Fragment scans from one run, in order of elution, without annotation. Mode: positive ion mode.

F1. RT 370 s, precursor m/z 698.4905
681.4718:999 698.5009:429 119.0857:199 547.3950:52 663.4300:38 561.3839:26 135.0782:21

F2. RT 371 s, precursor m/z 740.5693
599.5038:999 184.0722:309 681.5067:55 599.5448:30 263.2287:27

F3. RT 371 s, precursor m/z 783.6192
184.0724:999 185.0754:412 781.0666:125 124.9997:64 497.3401:29 86.0977:26 496.3378:22

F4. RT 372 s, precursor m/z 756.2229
184.0735:999 185.0802:139 185.0681:89

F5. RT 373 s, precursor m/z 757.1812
184.0732:999 496.3396:212 502.3225:36

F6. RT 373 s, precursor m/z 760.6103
184.0729:999 185.0760:580 186.0774:316 758.1429:134 124.9997:60 86.0978:24 497.3441:22 498.3462:20

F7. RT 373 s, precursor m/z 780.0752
759.5706:999 721.4787:722 758.5605:605 597.4866:551 760.5688:531 184.0741:408 185.0708:138 758.5942:119 575.5091:81 504.3317:59

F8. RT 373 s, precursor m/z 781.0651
721.4709:999 597.4837:924 722.4764:279 184.0747:264 575.5087:206 760.5723:147 146.9856:139 598.4831:137 759.5588:132 761.5722:110

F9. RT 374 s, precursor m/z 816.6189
758.5674:999 816.6149:229 184.0733:115

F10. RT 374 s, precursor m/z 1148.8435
780.5441:999 758.5659:715 781.5532:442 1148.8384:392 759.5674:333 184.0732:73 721.4741:53 782.5626:40 722.4689:25 597.4924:24

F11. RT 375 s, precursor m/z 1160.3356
780.5514:999 1160.3358:857 804.5458:603 758.5639:585 782.5569:312 781.5662:94 781.5426:75 782.5964:70 184.0712:64 721.4797:57

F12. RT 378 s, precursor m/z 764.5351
579.5341:999 764.5355:774 623.5017:346

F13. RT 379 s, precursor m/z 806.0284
784.5845:999 785.5850:904 184.0722:607 747.4874:467 786.5932:421 623.4926:249 622.4835:105 601.5115:93 747.5637:81 746.4742:75

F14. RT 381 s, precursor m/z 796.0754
784.5809:999 785.5859:900 184.0729:366 747.4943:147 623.5142:146 623.4900:126 796.0737:110 748.5114:102 747.4722:77 790.5887:53

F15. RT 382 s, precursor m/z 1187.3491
806.5607:999 784.5844:665 1187.3529:500 807.5657:156 808.5798:117 747.4905:86 809.5750:61 623.5024:61 184.0730:57 759.5602:57

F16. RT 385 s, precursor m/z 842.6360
784.5834:999 842.6330:247 184.0728:104

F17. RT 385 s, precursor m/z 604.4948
604.5027:999 569.4569:422 334.1961:243 290.2160:237 427.2462:183 288.1941:118 427.2681:78 311.2685:67 191.1062:35 121.1028:28

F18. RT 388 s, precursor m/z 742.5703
742.5641:999 601.5175:617 184.0732:213

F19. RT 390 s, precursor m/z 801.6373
743.5739:999 801.6293:691 184.0725:167 742.5658:69 784.5853:39 219.1744:33 794.5684:24 796.5845:20

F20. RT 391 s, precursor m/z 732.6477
184.0730:999 185.0759:244 714.5961:66 124.9997:37 730.2672:30

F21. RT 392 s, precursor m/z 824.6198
766.5719:999 184.0732:259 185.0766:37

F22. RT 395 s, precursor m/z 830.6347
772.5837:999 184.0725:124 647.4958:43 771.4910:38 743.5611:28

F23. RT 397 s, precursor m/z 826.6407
768.5851:999 826.6334:418 184.0730:124

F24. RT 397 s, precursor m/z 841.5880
841.5858:999 785.5876:843 184.0728:297 656.5731:191 784.5797:191 758.5601:173 783.5551:146 656.5536:144 783.5905:107 782.5777:48

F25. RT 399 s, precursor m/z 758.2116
184.0728:999 185.0753:44 124.9993:30

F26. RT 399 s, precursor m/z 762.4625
184.0726:999 185.0756:503 186.0773:246 760.1530:101 124.9997:50 86.0976:20

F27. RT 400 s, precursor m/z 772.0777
760.5802:999 184.0726:990 761.5861:916 772.0717:266 723.4917:182 724.4948:127 185.0754:120 599.5072:117 600.5005:45 577.5184:35

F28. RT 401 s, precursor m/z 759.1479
184.0730:999 185.0755:116 125.0000:37 757.6334:33 740.6113:29

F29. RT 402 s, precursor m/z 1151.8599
1151.8572:999 760.5702:962 782.5685:926 783.5834:507 782.5367:423 761.5914:313 760.6103:224 783.5472:208 761.5598:159 795.5908:94

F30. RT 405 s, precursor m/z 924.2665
924.2673:999 355.0698:284 371.1021:257 429.0883:221 445.1198:165 889.2267:148 341.0177:94 281.0504:70 503.1075:40 266.9997:34

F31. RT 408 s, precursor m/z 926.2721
926.2639:999 355.0728:134 891.2255:111 429.0896:105 373.1013:90 431.0835:83 371.1039:78 357.0705:62 356.0734:61 445.1229:59

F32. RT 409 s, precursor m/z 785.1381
184.0723:999 185.0735:86 782.5540:30 766.6212:24 86.0987:24 124.9978:24

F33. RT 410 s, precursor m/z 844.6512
786.5989:999 844.6473:249 184.0720:114

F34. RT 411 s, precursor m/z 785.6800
184.0736:999 185.0764:116 784.0858:79 124.9997:32 524.3782:30 186.0777:24 767.6618:21

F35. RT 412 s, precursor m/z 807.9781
787.6011:999 786.5978:929 749.5062:644 184.0738:610 625.5142:419 788.6063:359 185.0744:73 603.5336:59 787.6675:42 146.9789:39

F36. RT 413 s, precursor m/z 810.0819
184.0739:999 750.5107:61 626.5189:51 786.6033:32 787.6072:29 808.0065:29 125.0004:24 810.0835:23

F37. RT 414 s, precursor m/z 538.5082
520.5076:999 283.0484:983 281.0493:685 505.1026:607 521.1360:551 264.2700:519 417.0349:424 282.0516:352 147.0665:221 538.5136:210

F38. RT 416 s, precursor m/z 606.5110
571.4684:999 589.4789:934 606.5131:578 285.2385:465 241.1964:186 311.2657:185 589.5041:182 335.2571:137 287.2233:127 337.2967:110

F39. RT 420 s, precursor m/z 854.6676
796.6125:999 184.0737:107

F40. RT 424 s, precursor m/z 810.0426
184.0737:999 785.5869:101 784.5870:97 750.5150:80 626.5444:55 786.5728:42 651.5278:42 808.0433:31 806.9965:31 146.9812:29

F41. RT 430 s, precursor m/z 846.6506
788.6135:999 846.6470:467 184.0728:130

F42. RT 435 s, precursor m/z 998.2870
998.2874:999 371.1008:194 355.0695:178 963.2458:143 429.0884:140 445.1209:128 503.1042:79 341.0177:65 281.0498:61 519.1376:29

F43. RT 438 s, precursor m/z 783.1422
184.0706:999 724.5564:242 600.5719:206 641.5780:182 723.5508:181 599.5502:143 723.5229:141 642.5478:122 723.4717:113 185.0804:57

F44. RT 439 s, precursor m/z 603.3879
279.1182:999

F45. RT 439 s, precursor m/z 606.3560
279.1149:999 280.1183:830 336.1812:811 335.1766:639 272.2095:432 223.0524:387 550.2560:349 271.2058:313 494.1902:224 224.0552:208

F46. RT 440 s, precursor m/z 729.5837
338.2756:999 337.2740:847 588.5392:566 392.2916:528 393.2939:513 461.2816:72 711.5515:63 307.2928:54 295.3152:47 308.3006:45

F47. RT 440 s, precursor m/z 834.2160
834.2192:999 371.1027:279 355.0695:274 445.1196:174 774.5817:148 429.0895:125 650.5844:104 775.5720:103 341.0168:76 281.0526:75

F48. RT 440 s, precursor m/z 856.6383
856.6403:999 798.6351:301 184.0730:112 797.5357:16 786.5137:15 848.6219:14 791.5602:13 797.6123:12 796.6252:9 848.6671:8

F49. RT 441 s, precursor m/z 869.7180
811.6613:999 184.0715:175 813.6219:150 812.6105:51 811.5792:30 784.5895:21

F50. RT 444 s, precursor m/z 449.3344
449.3387:999 59.0633:441 419.3083:185

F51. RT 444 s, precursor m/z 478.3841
88.1135:999 461.3038:89 396.4099:83

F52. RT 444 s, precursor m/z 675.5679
675.5728:999 59.0633:138 658.4556:59 523.4739:52

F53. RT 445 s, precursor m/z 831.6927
831.6934:999 773.6512:281 184.0733:242

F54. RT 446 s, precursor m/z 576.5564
576.5598:999 195.1221:193 280.1756:42 415.3457:25 133.0848:24 151.0993:20 89.0629:16 150.0230:15 149.0246:15 177.1152:11

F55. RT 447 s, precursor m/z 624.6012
624.6006:999 589.5106:121 59.0624:103 589.5503:49 607.5603:42 606.5695:34 607.5902:28 264.2701:25 607.3798:17 327.2423:14

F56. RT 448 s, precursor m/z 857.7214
799.6606:999 857.7159:199 184.0734:144 797.6394:51

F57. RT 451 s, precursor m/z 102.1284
102.1289:999 60.0474:577 60.0842:238 61.0683:23

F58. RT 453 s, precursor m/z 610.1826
610.1827:999 355.0701:406 575.5010:367 313.2738:112 337.2737:89 339.2886:84 266.9992:81 281.0514:77 311.2551:77 221.0852:71

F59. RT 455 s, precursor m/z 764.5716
764.5710:999 663.4501:170 102.1286:142 607.3911:51 579.5338:48 551.3267:32 495.2617:22 101.1096:7

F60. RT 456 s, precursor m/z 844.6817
786.6041:999 844.6901:923 682.6356:668 788.6001:660 184.0738:538 785.5242:345 182.1659:331 785.5591:319 788.6289:278 686.4534:147

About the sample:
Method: positive mode QTOF
Run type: pooled QC
Data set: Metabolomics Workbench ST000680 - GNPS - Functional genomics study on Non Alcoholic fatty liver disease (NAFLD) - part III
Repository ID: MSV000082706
